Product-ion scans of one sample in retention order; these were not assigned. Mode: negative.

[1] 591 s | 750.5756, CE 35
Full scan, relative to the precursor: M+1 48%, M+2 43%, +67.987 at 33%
102.956/100
589.865/31
602.471/31
636.439/28
307.702/28
659.923/27
223.745/27
199.938/25
227.842/24
130.101/21
85.116/18

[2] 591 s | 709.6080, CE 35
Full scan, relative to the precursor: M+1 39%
423.716/100
175.794/100
492.934/94
225.824/78

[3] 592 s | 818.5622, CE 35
102.956/100
607.112/50
271.818/47
745.484/45
325.767/45
417.762/43
373.918/43
230.062/39
146.942/38
193.232/36
172.091/36
177.191/34
148.823/33
155.931/31
136.169/29
112.023/29
119.090/26
117.974/25

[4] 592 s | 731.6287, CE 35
685.647/100
685.439/60
553.341/34
595.388/26
463.290/25
646.617/24
462.288/19
84.009/14
552.338/11
683.643/10
338.352/10
684.639/8
339.355/6
430.923/5
346.206/5
444.999/5
390.376/5
497.777/5
709.579/5

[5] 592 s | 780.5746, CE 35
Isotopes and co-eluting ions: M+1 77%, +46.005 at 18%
158.975/100
100.933/67
115.920/41
304.912/15
665.327/8
368.339/7
227.813/6
187.942/6
162.009/5
143.961/4
96.960/4
104.093/4

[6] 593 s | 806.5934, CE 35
628.521/100
760.617/61
627.518/26
158.974/19
100.933/16
115.920/10
610.509/4
742.608/4
646.532/1

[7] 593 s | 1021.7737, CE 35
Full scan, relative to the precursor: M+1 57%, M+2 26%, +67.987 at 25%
975.768/100
221.065/8
813.713/5
975.884/3
858.667/2
565.128/2
374.018/2
101.024/2
975.651/2
730.006/2
291.168/2
561.512/2
681.500/2
165.905/2
130.050/2
165.801/2
115.897/1
108.975/1

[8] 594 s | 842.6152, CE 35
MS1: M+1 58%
158.975/100
100.933/95
796.560/79
115.920/53
778.545/48
706.498/24
750.610/22
499.363/16
189.797/15
648.826/15
512.276/15
618.758/14
612.183/14
563.590/14
428.857/12
181.185/12
119.918/11
108.058/9
107.130/8

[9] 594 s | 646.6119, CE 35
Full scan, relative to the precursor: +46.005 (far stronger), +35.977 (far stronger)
646.613/100
390.374/86
195.146/38
226.989/36
174.955/34
79.933/34
562.321/34
283.138/31

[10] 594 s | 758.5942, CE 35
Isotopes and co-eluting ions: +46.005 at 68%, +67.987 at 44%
110.975/100
712.454/47
728.274/21
476.839/21
705.702/20
221.858/19
602.030/18
445.663/17
714.591/17
108.148/13
128.934/13
111.940/12
120.834/12
119.964/11
118.842/11
102.855/10

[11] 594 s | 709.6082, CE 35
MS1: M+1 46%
112.985/100
549.292/62
309.123/54
429.802/53
186.138/52
214.931/51
177.847/49
597.731/48
366.280/46
90.885/45
429.191/45

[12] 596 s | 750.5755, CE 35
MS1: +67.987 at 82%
102.956/100
353.650/59
605.768/53
217.210/46
186.164/44
99.114/25

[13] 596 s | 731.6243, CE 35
685.648/100
685.439/70
553.340/50
463.291/46
595.387/43
552.339/24
462.289/20
683.641/10
416.000/9
721.345/9
339.354/8
432.761/8
338.356/7
165.128/7
448.281/7

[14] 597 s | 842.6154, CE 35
796.560/100
112.985/88
778.547/69
728.663/52
706.497/46
100.933/45
158.975/24
787.532/23
289.161/23
115.920/23
542.515/23
529.619/22
271.983/22
164.945/18
110.897/13
95.034/12

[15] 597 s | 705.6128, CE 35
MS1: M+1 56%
84.009/100
620.606/67
409.781/44
153.010/38
250.218/37

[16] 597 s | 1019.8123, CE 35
556.148/100
572.485/95
334.694/89
606.103/89
292.875/88
235.949/80
177.984/78
134.148/61
126.057/57

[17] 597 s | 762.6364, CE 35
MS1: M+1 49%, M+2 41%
727.662/100
627.518/71
717.568/32
402.320/18
403.323/15
701.537/7
130.050/6
118.050/6
295.262/3
609.507/3
296.266/2
699.557/2
283.263/1
367.303/1
284.266/1
100.039/1
366.299/1

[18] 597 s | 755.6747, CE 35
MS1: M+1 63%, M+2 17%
709.455/100
577.358/69
619.405/45
709.654/12
371.937/8
698.370/7
395.235/7
273.840/7
254.300/6
216.920/6
148.837/5
181.802/5
141.013/5
125.061/4
104.932/4
100.856/4

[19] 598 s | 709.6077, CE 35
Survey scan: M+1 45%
215.177/100
330.190/75
91.089/74
596.964/74
612.394/71

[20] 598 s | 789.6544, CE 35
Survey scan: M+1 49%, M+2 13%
726.661/100
542.482/43
724.497/39
536.392/39
253.221/37
191.786/36
159.132/35
251.103/34
99.884/21
98.096/20

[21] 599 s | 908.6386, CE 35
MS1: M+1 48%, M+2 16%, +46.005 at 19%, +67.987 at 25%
112.985/100
726.659/50
180.972/21
402.320/7
908.646/5
245.811/4
570.009/4
438.256/4
705.511/4
249.849/4
619.112/4
211.064/4
220.064/4
227.813/3
161.210/3
131.112/3
152.011/3
114.965/2
114.970/2

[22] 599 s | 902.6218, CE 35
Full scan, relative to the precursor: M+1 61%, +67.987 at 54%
174.955/100
146.960/68
810.611/35
486.274/22
118.966/13
856.618/11
428.267/7
176.971/7
355.185/6
615.421/6
690.911/6
167.854/5
158.961/5
240.925/5
341.006/5
343.119/5
592.044/5
223.258/5
254.918/5
136.952/5
110.147/3
92.073/3
105.932/3

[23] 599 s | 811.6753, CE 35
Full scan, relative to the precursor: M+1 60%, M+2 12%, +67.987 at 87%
726.659/100
402.320/21
118.050/3
130.050/3
674.871/3
438.714/3
369.974/3
152.997/2
147.945/2
93.872/1

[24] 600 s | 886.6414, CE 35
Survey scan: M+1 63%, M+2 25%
158.975/100
100.933/79
115.920/42
794.632/30
822.586/13
358.992/9
234.824/9
342.128/9
403.010/9
393.071/9
307.667/9
163.056/7
208.091/7
163.096/7
115.924/6
104.989/5

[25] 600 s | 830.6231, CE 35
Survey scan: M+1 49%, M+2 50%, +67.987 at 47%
102.956/100
794.558/30
789.759/15
648.082/14
533.271/13
323.915/12
305.186/12
238.167/11
338.227/11
136.839/10
121.134/10
110.975/10
110.006/7

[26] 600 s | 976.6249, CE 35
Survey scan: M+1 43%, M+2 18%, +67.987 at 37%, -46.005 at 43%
112.985/100
884.597/22
871.442/20
878.135/19
332.674/18
152.837/17
271.922/17
168.064/16
180.972/14
144.174/14
145.880/14
156.185/13
111.949/11
118.860/11

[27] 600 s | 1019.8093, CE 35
948.860/100
654.424/79
268.227/77
111.110/52

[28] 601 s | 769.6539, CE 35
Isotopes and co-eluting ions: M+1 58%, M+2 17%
723.669/100
705.495/77
253.301/34
623.996/31
475.769/25
184.978/24
150.827/23
173.978/23
114.934/19
114.983/16
104.874/16
109.105/16
95.005/15
102.955/14
104.027/14
85.026/13

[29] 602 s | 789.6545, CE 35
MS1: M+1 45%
699.559/100
147.946/90
682.838/87
517.840/82
444.276/80
266.080/78
358.429/78
320.082/77
369.249/75
236.871/70
155.036/66
155.820/65
129.875/62
140.184/56
140.883/54
141.913/54
125.968/54
103.891/48
93.922/36
91.890/36

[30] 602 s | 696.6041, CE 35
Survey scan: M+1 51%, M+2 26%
650.631/100
288.934/64
664.639/63
134.825/61
518.181/59
268.069/58
80.949/57
293.235/57
281.171/55
332.297/53
115.919/52
316.327/49

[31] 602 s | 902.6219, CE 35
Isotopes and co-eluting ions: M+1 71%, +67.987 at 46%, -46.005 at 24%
174.955/100
146.960/82
810.612/43
379.073/30
542.908/29
461.701/28
307.259/26
425.911/25
122.847/19

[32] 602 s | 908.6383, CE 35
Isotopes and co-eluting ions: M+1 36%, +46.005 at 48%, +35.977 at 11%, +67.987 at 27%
112.985/100
726.657/27
180.972/17
226.020/15
421.421/15
394.691/15
150.909/13
141.144/12
144.121/11
117.861/10
123.062/10

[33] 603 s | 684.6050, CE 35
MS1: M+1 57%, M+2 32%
506.321/100
638.418/66
505.319/26
112.985/19
684.601/15
552.334/9
371.381/8
105.861/7
188.192/7
346.781/7

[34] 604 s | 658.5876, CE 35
480.295/100
612.392/64
375.238/14
462.285/9
480.335/4
170.888/3
521.884/2
382.065/2
282.013/2
96.998/2
310.078/2
102.060/2
587.363/2

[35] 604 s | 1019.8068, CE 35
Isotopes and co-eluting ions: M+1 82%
578.728/100
559.858/87
235.233/82
548.456/80
362.979/79
149.931/77
186.965/77
330.836/74
199.210/74
185.117/73
107.115/61

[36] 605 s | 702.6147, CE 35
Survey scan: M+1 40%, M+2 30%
702.620/100
304.913/27
294.885/24
614.923/20
200.999/20
197.877/19
606.176/18
91.935/18
176.162/18
222.266/18
105.957/18
90.085/17
227.123/16

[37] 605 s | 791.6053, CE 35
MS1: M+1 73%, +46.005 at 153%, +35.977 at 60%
656.551/100
358.164/88
260.952/79
257.756/78
134.933/66
124.150/61
150.924/59
115.920/57
125.915/55
114.955/46
92.963/38

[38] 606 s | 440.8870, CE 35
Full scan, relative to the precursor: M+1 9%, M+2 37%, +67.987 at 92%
304.913/100
174.955/98
146.960/39
320.060/5
68.911/5

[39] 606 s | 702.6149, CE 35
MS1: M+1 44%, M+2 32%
255.215/100
666.638/78
628.876/56
336.008/52
622.902/47
229.080/47
422.405/45
583.097/43
162.863/43
494.873/43

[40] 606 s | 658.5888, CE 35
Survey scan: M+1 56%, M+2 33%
614.392/100
482.297/96
481.297/54
480.296/30
268.848/20
376.239/19
614.297/19
595.309/18
481.344/16

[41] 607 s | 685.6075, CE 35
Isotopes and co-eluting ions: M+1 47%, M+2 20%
507.319/100
639.415/74
505.319/37
506.319/34
616.592/19
144.122/18
285.273/18
590.793/18
435.134/17
214.121/17
127.165/16
88.066/15

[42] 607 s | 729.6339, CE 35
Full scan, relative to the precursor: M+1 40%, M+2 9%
282.944/100
707.846/98
286.195/97
123.142/91
644.349/90
106.961/89
385.353/87
471.958/87
173.863/83
255.992/81
190.151/81

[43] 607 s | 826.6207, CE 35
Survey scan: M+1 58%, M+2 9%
158.975/100
100.933/70
115.920/47
780.535/10
287.969/9
769.456/8
157.947/6
182.196/5
122.986/5
135.005/5
127.840/5
117.074/4
97.881/4
93.080/3

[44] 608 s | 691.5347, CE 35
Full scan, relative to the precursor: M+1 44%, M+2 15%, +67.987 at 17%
646.531/100
628.520/81
646.610/12
616.602/4
367.668/4
341.346/4
502.810/3
205.018/3
561.194/3
313.351/3
548.375/3
104.941/3

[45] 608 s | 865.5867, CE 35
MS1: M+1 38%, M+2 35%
820.584/100
455.341/86
481.357/84
688.488/10
364.300/9
848.392/7
625.632/7
802.569/7
546.232/6
160.996/6
168.047/5
112.011/4
113.128/3
104.994/3

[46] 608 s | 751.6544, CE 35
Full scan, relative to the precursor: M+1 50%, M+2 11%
705.496/100
666.638/85
112.985/16
446.878/16
235.897/15
134.909/12
129.865/11
84.009/10
94.986/8

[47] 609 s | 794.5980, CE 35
100.933/100
158.975/96
115.920/52
773.481/34
176.185/32
658.551/30
289.876/29
280.232/25
217.180/24
217.994/24
161.187/20
104.870/17

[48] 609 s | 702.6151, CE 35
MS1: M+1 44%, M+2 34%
702.614/100
666.637/11
304.913/2
182.067/2
231.832/2

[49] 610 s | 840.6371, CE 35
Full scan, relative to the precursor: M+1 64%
455.341/100
794.558/44
776.548/17
338.284/6
112.985/3
116.050/2
574.294/2
228.081/2
335.971/2
703.113/2
340.946/2
712.741/2
419.017/2
264.914/2
674.488/2
781.949/2
307.337/2
172.183/2
105.869/1
119.941/1
113.144/1
104.012/1
102.925/1
103.891/1

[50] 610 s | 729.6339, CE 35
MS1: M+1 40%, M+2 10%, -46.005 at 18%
173.406/100
683.631/14
539.468/8
112.182/8
360.006/8
142.192/8
135.764/7
136.469/7
116.714/7

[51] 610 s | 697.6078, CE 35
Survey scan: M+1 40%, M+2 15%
514.415/100
244.729/94
84.030/93
161.111/89
356.816/84

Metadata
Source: Homo sapiens
Instrument: Obitrap ID-X Tribrid
Sample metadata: decomposition stage: Skeletonised; clinical group: deceased body donor; method: HILIC, negative ESI, metabolomics; time: 834 days post-mortem; material: tibial bone
Dataset: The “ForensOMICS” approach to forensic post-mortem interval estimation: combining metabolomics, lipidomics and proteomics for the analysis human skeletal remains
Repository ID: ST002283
